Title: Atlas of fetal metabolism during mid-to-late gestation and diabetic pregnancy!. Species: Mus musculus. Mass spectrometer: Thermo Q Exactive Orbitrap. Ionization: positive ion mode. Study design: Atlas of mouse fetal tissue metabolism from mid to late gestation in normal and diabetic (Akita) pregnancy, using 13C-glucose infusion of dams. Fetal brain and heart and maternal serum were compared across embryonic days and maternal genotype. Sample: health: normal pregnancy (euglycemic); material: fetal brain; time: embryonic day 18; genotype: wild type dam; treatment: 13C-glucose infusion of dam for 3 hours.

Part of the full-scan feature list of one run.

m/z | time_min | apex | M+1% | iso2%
133.113 | 11.23 | 4.4e4 | - | -
163.107 | 11.23 | 3.5e4 | - | -
424.100 | 11.23 | 3.4e4 | - | -
134.094 | 11.23 | 2.9e4 | - | -
133.102 | 11.23 | 2.7e4 | - | -
133.081 | 11.23 | 2.5e4 | - | -
177.060 | 11.23 | 2.3e4 | - | -
387.138 | 11.23 | 1.7e4 | - | -
133.056 | 11.23 | 1.4e4 | - | -
185.990 | 11.23 | 1.1e4 | - | -
195.058 | 11.23 | 1.1e4 | - | -
133.137 | 11.23 | 1.1e4 | - | -
196.092 | 11.23 | 1.0e4 | - | -
133.104 | 11.23 | 9.1e3 | - | -
177.086 | 11.23 | 8.9e3 | - | -
137.110 | 11.23 | 8.5e3 | - | -
275.036 | 11.23 | 8.3e3 | - | -
133.101 | 11.29 | 1.3e4 | - | -
434.138 | 11.29 | 8.9e3 | - | -
300.982 | 11.29 | 8.2e3 | - | -
171.120 | 11.29 | 6.5e3 | - | -
113.090 | 11.35 | 1.0e4 | - | -
303.919 | 11.35 | 6.5e3 | - | -
185.128 | 11.40 | 4.4e4 | - | -
220.924 | 11.40 | 2.4e4 | - | -
133.115 | 11.40 | 2.0e4 | - | -
242.906 | 11.40 | 7.6e3 | - | -
202.106 | 11.40 | 7.5e3 | - | -
118.082 | 11.40 | 5.9e3 | - | -
369.248 | 11.46 | 1.4e5 | 21 | -
100.112 | 11.46 | 2.8e4 | - | -
244.032 | 11.46 | 1.0e4 | - | -
220.132 | 11.46 | 6.9e3 | - | -
358.028 | 11.52 | 5.1e4 | - | -
362.983 | 11.52 | 4.1e4 | - | -
406.144 | 11.52 | 1.4e4 | - | -
384.965 | 11.52 | 1.3e4 | - | -
714.556 | 11.52 | 1.0e4 | 91 | -
232.164 | 11.52 | 8.4e3 | - | -
142.122 | 11.52 | 7.6e3 | - | -
289.149 | 11.52 | 6.3e3 | - | -
357.248 | 11.58 | 1.4e5 | 19 | -
598.065 | 11.58 | 6.7e4 | 27 | 17
603.021 | 11.58 | 2.2e4 | - | -
212.053 | 11.58 | 1.7e4 | - | -
405.008 | 11.58 | 1.6e4 | - | -
601.075 | 11.58 | 8.3e3 | - | -
183.974 | 11.58 | 7.8e3 | - | -
232.117 | 11.58 | 6.8e3 | - | -
300.890 | 11.58 | 6.6e3 | - | -
144.101 | 11.64 | 4.9e4 | - | -
162.928 | 11.64 | 1.5e4 | - | -
218.149 | 11.64 | 1.4e4 | - | -
161.137 | 11.64 | 1.1e4 | - | -
173.136 | 11.64 | 1.1e4 | - | -
153.090 | 11.64 | 8.7e3 | - | -
284.293 | 11.64 | 6.6e3 | - | -
179.128 | 11.70 | 3.5e4 | - | -
161.135 | 11.70 | 3.2e4 | - | -
161.073 | 11.70 | 1.8e4 | - | -
562.991 | 11.70 | 1.4e4 | - | -
585.957 | 11.70 | 1.0e4 | - | -
221.016 | 11.70 | 9.9e3 | - | -
116.107 | 11.70 | 9.6e3 | - | -
180.101 | 11.70 | 8.7e3 | - | -
92.071 | 11.70 | 7.5e3 | - | -
164.135 | 11.70 | 5.4e3 | - | -
216.159 | 11.70 | 5.3e3 | - | -
91.054 | 11.70 | 4.9e3 | - | -
139.017 | 11.76 | 1.2e5 | - | -
142.948 | 11.76 | 1.1e5 | - | -
183.110 | 11.76 | 1.0e5 | - | -
523.996 | 11.76 | 8.2e4 | 14 | -
212.129 | 11.76 | 8.1e4 | - | -
212.058 | 11.76 | 5.3e4 | - | -
203.006 | 11.76 | 4.7e4 | - | -
164.929 | 11.76 | 4.6e4 | - | -
205.092 | 11.76 | 4.0e4 | - | -
180.044 | 11.76 | 3.7e4 | - | -
122.006 | 11.76 | 3.6e4 | - | -
162.125 | 11.76 | 3.2e4 | - | -
563.975 | 11.76 | 2.9e4 | - | -
256.058 | 11.76 | 2.3e4 | - | -
223.953 | 11.76 | 2.3e4 | - | -
165.067 | 11.76 | 2.2e4 | - | -
201.972 | 11.76 | 2.2e4 | - | -
144.927 | 11.76 | 2.1e4 | - | -
217.949 | 11.76 | 2.1e4 | - | -
275.090 | 11.76 | 2.0e4 | - | -
281.086 | 11.76 | 1.9e4 | - | -
242.998 | 11.76 | 1.8e4 | - | -
354.034 | 11.76 | 1.8e4 | - | -
586.992 | 11.76 | 1.7e4 | - | -
545.978 | 11.76 | 1.5e4 | - | -
243.157 | 11.76 | 1.5e4 | - | -
223.089 | 11.76 | 1.4e4 | - | -
303.068 | 11.76 | 1.4e4 | - | -
219.982 | 11.76 | 1.2e4 | - | -
239.931 | 11.76 | 1.1e4 | - | -
162.075 | 11.76 | 1.1e4 | - | -
205.118 | 11.76 | 1.1e4 | - | -
198.000 | 11.76 | 1.1e4 | - | -
157.028 | 11.76 | 1.0e4 | - | -
165.070 | 11.76 | 1.0e4 | - | -
581.002 | 11.76 | 1.0e4 | - | -
254.160 | 11.76 | 9.9e3 | - | -
180.903 | 11.76 | 9.5e3 | - | -
260.009 | 11.76 | 9.4e3 | - | -
212.342 | 11.76 | 9.2e3 | - | -
205.003 | 11.76 | 8.8e3 | - | -
96.957 | 11.76 | 8.8e3 | - | -
265.150 | 11.76 | 8.7e3 | - | -
186.911 | 11.76 | 8.3e3 | - | -
330.201 | 11.76 | 7.9e3 | - | -
198.006 | 11.76 | 7.8e3 | - | -
252.133 | 11.76 | 7.2e3 | - | -
163.075 | 11.76 | 6.8e3 | - | -
181.122 | 11.76 | 6.2e3 | - | -
156.980 | 11.76 | 5.8e3 | - | -
300.200 | 11.76 | 5.4e3 | - | -
239.963 | 11.76 | 5.0e3 | - | -
188.139 | 11.81 | 2.1e4 | - | -
161.133 | 11.81 | 1.4e4 | - | -
222.920 | 11.81 | 1.3e4 | - | -
291.067 | 11.81 | 1.2e4 | - | -
166.974 | 11.81 | 7.2e3 | - | -
354.022 | 11.81 | 6.5e3 | - | -
275.206 | 11.81 | 6.3e3 | - | -
137.132 | 11.81 | 5.9e3 | - | -
375.936 | 11.81 | 5.2e3 | - | -
163.032 | 11.87 | 1.9e4 | - | -
203.955 | 11.87 | 1.4e4 | - | -
319.159 | 11.87 | 9.8e3 | - | -
186.943 | 11.93 | 2.6e4 | - | -
168.945 | 11.93 | 2.0e4 | - | -
405.197 | 11.93 | 1.1e4 | - | -
290.033 | 11.93 | 1.0e4 | - | -
197.008 | 11.93 | 1.0e4 | - | -
207.133 | 11.93 | 8.6e3 | - | -
280.983 | 11.93 | 7.5e3 | - | -
136.949 | 11.93 | 6.7e3 | - | -
236.112 | 11.93 | 5.3e3 | - | -
410.029 | 11.93 | 5.1e3 | - | -
128.953 | 11.99 | 5.5e4 | - | -
347.141 | 11.99 | 2.3e4 | - | -
487.211 | 11.99 | 1.5e4 | - | -
160.107 | 11.99 | 1.1e4 | - | -
325.159 | 12.04 | 8.9e4 | 13 | -
261.120 | 12.04 | 3.2e4 | - | -
120.972 | 12.04 | 2.9e4 | - | -
297.959 | 12.04 | 1.1e4 | - | -
162.906 | 12.04 | 1.1e4 | - | -
143.048 | 12.04 | 8.6e3 | - | -
273.959 | 12.04 | 7.5e3 | - | -
202.068 | 12.04 | 7.1e3 | - | -
184.133 | 12.04 | 6.4e3 | - | -
184.888 | 12.04 | 6.3e3 | - | -
193.094 | 12.10 | 5.4e4 | - | -
209.068 | 12.10 | 2.6e4 | - | -
274.056 | 12.10 | 1.8e4 | - | -
202.921 | 12.10 | 1.7e4 | - | -
197.016 | 12.10 | 1.6e4 | - | -
203.150 | 12.10 | 1.2e4 | - | -
226.935 | 12.10 | 9.0e3 | - | -
216.066 | 12.22 | 1.0e4 | - | -
250.050 | 12.27 | 1.2e5 | 9 | 7
209.074 | 12.27 | 6.9e4 | - | -
231.068 | 12.27 | 4.3e4 | - | -
249.066 | 12.27 | 2.6e4 | - | -
266.077 | 12.27 | 2.5e4 | - | -
267.058 | 12.27 | 2.4e4 | - | -
289.040 | 12.27 | 2.0e4 | - | -
225.051 | 12.27 | 1.2e4 | - | -
212.050 | 12.27 | 1.1e4 | - | -
445.163 | 12.27 | 9.0e3 | - | -
200.164 | 12.27 | 7.0e3 | - | -
315.199 | 12.34 | 1.3e5 | - | -
84.081 | 12.34 | 9.1e4 | - | -
185.068 | 12.34 | 8.7e4 | - | -
337.180 | 12.34 | 7.7e4 | - | -
251.134 | 12.34 | 6.5e4 | - | -
210.108 | 12.34 | 5.9e4 | - | -
359.163 | 12.34 | 4.8e4 | - | -
289.052 | 12.34 | 4.2e4 | - | -
267.111 | 12.34 | 3.8e4 | - | -
413.162 | 12.34 | 3.7e4 | - | -
267.070 | 12.34 | 3.7e4 | - | -
423.181 | 12.34 | 3.6e4 | - | -
226.085 | 12.34 | 3.0e4 | - | -
402.162 | 12.34 | 2.0e4 | - | -
285.068 | 12.34 | 1.2e4 | - | -
147.168 | 12.34 | 1.2e4 | - | -
147.107 | 12.39 | 1.7e5 | - | -
147.159 | 12.39 | 1.4e5 | - | -
315.186 | 12.39 | 8.9e4 | - | -
147.100 | 12.39 | 6.3e4 | - | -
147.097 | 12.39 | 5.4e4 | - | -
317.217 | 12.39 | 5.4e4 | - | -
340.188 | 12.39 | 4.7e4 | - | -
337.168 | 12.39 | 4.4e4 | - | -
260.170 | 12.39 | 3.3e4 | - | -
130.102 | 12.39 | 2.3e4 | - | -
207.091 | 12.39 | 2.0e4 | - | -
306.080 | 12.39 | 1.7e4 | - | -
621.066 | 12.39 | 1.7e4 | - | -
454.194 | 12.39 | 1.2e4 | - | -
212.127 | 12.44 | 1.3e5 | 7 | -
129.102 | 12.44 | 9.7e4 | - | -
512.146 | 12.44 | 5.7e4 | - | -
212.115 | 12.44 | 4.8e4 | - | -
212.079 | 12.44 | 3.6e4 | - | -
636.254 | 12.44 | 3.0e4 | - | -
712.261 | 12.44 | 2.5e4 | - | -
652.231 | 12.44 | 1.3e4 | - | -
142.122 | 12.44 | 1.2e4 | - | -
277.198 | 12.44 | 1.2e4 | - | -
101.107 | 12.44 | 1.0e4 | - | -
122.096 | 12.44 | 8.5e3 | - | -
189.081 | 12.44 | 7.1e3 | - | -
84.081 | 12.49 | 1.4e5 | - | -
147.161 | 12.49 | 1.3e5 | - | -
147.104 | 12.49 | 1.2e5 | - | -
147.136 | 12.49 | 5.7e4 | - | -
212.080 | 12.49 | 5.5e4 | - | -
147.102 | 12.49 | 4.6e4 | - | -
322.091 | 12.49 | 4.3e4 | - | -
204.133 | 12.49 | 4.0e4 | - | -
385.243 | 12.49 | 3.1e4 | - | -
935.353 | 12.49 | 3.0e4 | - | -
957.330 | 12.49 | 2.9e4 | - | -
112.076 | 12.49 | 2.3e4 | - | -
827.194 | 12.49 | 2.1e4 | - | -
211.848 | 12.49 | 1.4e4 | - | -
321.924 | 12.49 | 1.3e4 | - | -
154.086 | 12.49 | 1.2e4 | - | -
505.219 | 12.49 | 1.2e4 | - | -
200.127 | 12.49 | 1.1e4 | - | -
195.064 | 12.49 | 1.1e4 | - | -
139.111 | 12.49 | 1.1e4 | - | -
384.219 | 12.49 | 9.9e3 | - | -
276.070 | 12.54 | 1.6e5 | 11 | -
212.060 | 12.54 | 1.2e5 | - | -
194.044 | 12.54 | 1.1e5 | - | -
286.054 | 12.54 | 9.0e4 | - | -
212.054 | 12.54 | 8.8e4 | - | -
213.093 | 12.54 | 8.5e4 | - | -
258.060 | 12.54 | 7.6e4 | - | -
353.117 | 12.54 | 6.8e4 | - | -
679.267 | 12.54 | 6.0e4 | - | -
212.176 | 12.54 | 5.5e4 | - | -
147.122 | 12.54 | 5.4e4 | - | -
533.162 | 12.54 | 5.0e4 | - | -
811.222 | 12.54 | 4.9e4 | 44 | -
212.074 | 12.54 | 4.7e4 | - | -
80.518 | 12.54 | 2.8e4 | - | -
643.143 | 12.54 | 2.7e4 | - | -
143.081 | 12.54 | 2.4e4 | - | -
212.138 | 12.54 | 2.4e4 | - | -
212.068 | 12.54 | 2.0e4 | - | -
546.157 | 12.54 | 2.0e4 | - | -
309.164 | 12.54 | 1.2e4 | - | -
353.205 | 12.54 | 1.1e4 | - | -
212.340 | 12.54 | 1.1e4 | - | -
250.179 | 12.54 | 9.6e3 | - | -
439.209 | 12.54 | 9.6e3 | - | -
354.283 | 12.54 | 9.2e3 | - | -
147.064 | 12.60 | 9.8e4 | - | -
492.181 | 12.60 | 7.6e4 | 28 | -
681.098 | 12.60 | 6.2e4 | - | -
986.192 | 12.60 | 5.1e4 | - | -
73.902 | 12.60 | 4.0e4 | - | -
813.208 | 12.60 | 2.3e4 | - | -
833.207 | 12.60 | 2.2e4 | - | -
246.138 | 12.60 | 1.9e4 | - | -
262.049 | 12.60 | 1.9e4 | - | -
876.209 | 12.60 | 1.8e4 | - | -
166.049 | 12.60 | 1.5e4 | - | -
709.644 | 12.60 | 1.4e4 | - | -
491.151 | 12.60 | 1.4e4 | - | -
74.023 | 12.60 | 1.3e4 | - | -
238.179 | 12.60 | 1.3e4 | - | -
262.142 | 12.60 | 1.1e4 | - | -
150.026 | 12.60 | 9.5e3 | - | -
206.102 | 12.60 | 9.2e3 | - | -
157.085 | 12.60 | 9.0e3 | - | -
172.169 | 12.60 | 8.3e3 | - | -
177.102 | 12.66 | 9.1e4 | - | -
174.123 | 12.66 | 7.7e4 | - | -
385.071 | 12.66 | 7.6e4 | 29 | -
687.108 | 12.66 | 6.3e4 | 25 | -
229.153 | 12.66 | 3.9e4 | - | -
710.074 | 12.66 | 3.6e4 | - | -
571.118 | 12.66 | 3.6e4 | - | -
506.127 | 12.66 | 3.3e4 | - | -
123.594 | 12.66 | 3.2e4 | - | -
492.138 | 12.66 | 3.0e4 | - | -
382.199 | 12.66 | 2.8e4 | - | -
401.048 | 12.66 | 2.7e4 | - | -
251.159 | 12.66 | 2.6e4 | - | -
367.133 | 12.66 | 2.0e4 | - | -
567.249 | 12.66 | 1.9e4 | - | -
147.085 | 12.66 | 1.7e4 | - | -
342.201 | 12.66 | 1.5e4 | - | -
225.089 | 12.66 | 1.2e4 | - | -
118.088 | 12.66 | 1.2e4 | - | -
264.158 | 12.66 | 1.1e4 | - | -
200.164 | 12.66 | 1.0e4 | - | -
227.199 | 12.66 | 9.6e3 | - | -
172.109 | 12.66 | 8.8e3 | - | -
315.157 | 12.71 | 1.3e5 | 14 | -
366.039 | 12.71 | 1.0e5 | 15 | -
160.075 | 12.71 | 7.9e4 | - | -
212.108 | 12.71 | 4.4e4 | - | -
247.177 | 12.71 | 2.9e4 | - | -
285.068 | 12.71 | 1.2e4 | - | -
442.020 | 12.71 | 1.1e4 | - | -
240.170 | 12.71 | 8.7e3 | - | -
147.065 | 12.77 | 8.3e4 | - | -
209.074 | 12.77 | 5.1e4 | - | -
212.012 | 12.77 | 4.2e4 | - | -
407.053 | 12.77 | 3.1e4 | - | -
212.117 | 12.77 | 2.7e4 | - | -
185.068 | 12.77 | 1.9e4 | - | -
382.013 | 12.77 | 1.6e4 | - | -
267.070 | 12.77 | 1.6e4 | - | -
464.016 | 12.77 | 1.5e4 | - | -
363.045 | 12.77 | 1.2e4 | - | -
423.030 | 12.77 | 1.2e4 | - | -
429.035 | 12.77 | 9.5e3 | - | -
201.159 | 12.77 | 8.9e3 | - | -
202.143 | 12.77 | 8.1e3 | - | -
191.076 | 12.82 | 1.2e5 | - | -
212.130 | 12.82 | 9.6e4 | - | -
212.063 | 12.82 | 8.6e4 | 10 | -
231.068 | 12.82 | 2.4e4 | - | -
388.021 | 12.82 | 2.3e4 | - | -
289.052 | 12.82 | 1.9e4 | - | -
198.096 | 12.82 | 8.9e3 | - | -
421.320 | 12.82 | 8.2e3 | - | -
175.056 | 12.88 | 6.3e4 | - | -
157.169 | 12.88 | 4.7e4 | - | -
212.123 | 12.88 | 2.6e4 | - | -
249.066 | 12.88 | 2.2e4 | - | -
175.302 | 12.88 | 1.8e4 | - | -
186.123 | 12.88 | 1.3e4 | - | -
187.096 | 12.88 | 9.9e3 | - | -
175.075 | 12.88 | 8.3e3 | - | -
370.232 | 12.88 | 8.3e3 | - | -
216.159 | 12.88 | 7.2e3 | - | -
338.340 | 12.88 | 6.7e3 | - | -
146.165 | 12.93 | 1.2e5 | - | -
175.181 | 12.93 | 7.3e4 | - | -
70.065 | 12.93 | 3.8e4 | - | -
178.985 | 12.93 | 1.2e4 | - | -
828.253 | 12.93 | 1.2e4 | - | -
242.157 | 12.93 | 1.1e4 | - | -
169.085 | 12.93 | 9.6e3 | - | -
180.101 | 12.93 | 8.7e3 | - | -
206.138 | 12.93 | 7.2e3 | - | -
196.117 | 12.93 | 7.0e3 | - | -
158.092 | 12.99 | 1.6e5 | 6 | -
137.070 | 12.99 | 1.1e5 | - | -
178.128 | 12.99 | 6.8e4 | - | -
219.108 | 12.99 | 5.4e4 | - | -
212.135 | 12.99 | 1.7e4 | - | -
179.131 | 12.99 | 1.6e4 | - | -
253.095 | 12.99 | 1.5e4 | - | -
183.137 | 12.99 | 1.1e4 | - | -
229.199 | 12.99 | 9.8e3 | - | -
368.194 | 12.99 | 8.4e3 | - | -
180.074 | 12.99 | 8.3e3 | - | -
201.123 | 12.99 | 7.5e3 | - | -
123.040 | 13.04 | 1.3e5 | 13 | 15
219.082 | 13.04 | 1.1e5 | - | -
175.057 | 13.04 | 9.6e4 | - | -
238.114 | 13.04 | 6.7e4 | - | -
175.102 | 13.04 | 6.4e4 | - | -
175.133 | 13.04 | 5.9e4 | - | -
175.106 | 13.04 | 5.6e4 | - | -
349.229 | 13.04 | 5.6e4 | - | -
175.140 | 13.04 | 5.1e4 | - | -
237.080 | 13.04 | 4.5e4 | - | -
175.151 | 13.04 | 4.4e4 | - | -
295.076 | 13.04 | 3.7e4 | - | -
371.211 | 13.04 | 3.0e4 | - | -
254.091 | 13.04 | 3.0e4 | - | -
213.074 | 13.04 | 2.5e4 | - | -
317.058 | 13.04 | 2.2e4 | - | -
179.090 | 13.04 | 1.7e4 | - | -
259.074 | 13.04 | 1.7e4 | - | -
408.187 | 13.04 | 1.5e4 | - | -
317.045 | 13.04 | 1.2e4 | - | -
235.097 | 13.04 | 1.2e4 | - | -
164.008 | 13.04 | 1.2e4 | - | -
240.111 | 13.04 | 1.1e4 | - | -
157.108 | 13.04 | 1.1e4 | - | -
391.051 | 13.04 | 9.9e3 | - | -
150.076 | 13.04 | 9.8e3 | - | -
129.065 | 13.04 | 9.1e3 | - | -
145.097 | 13.04 | 8.6e3 | - | -
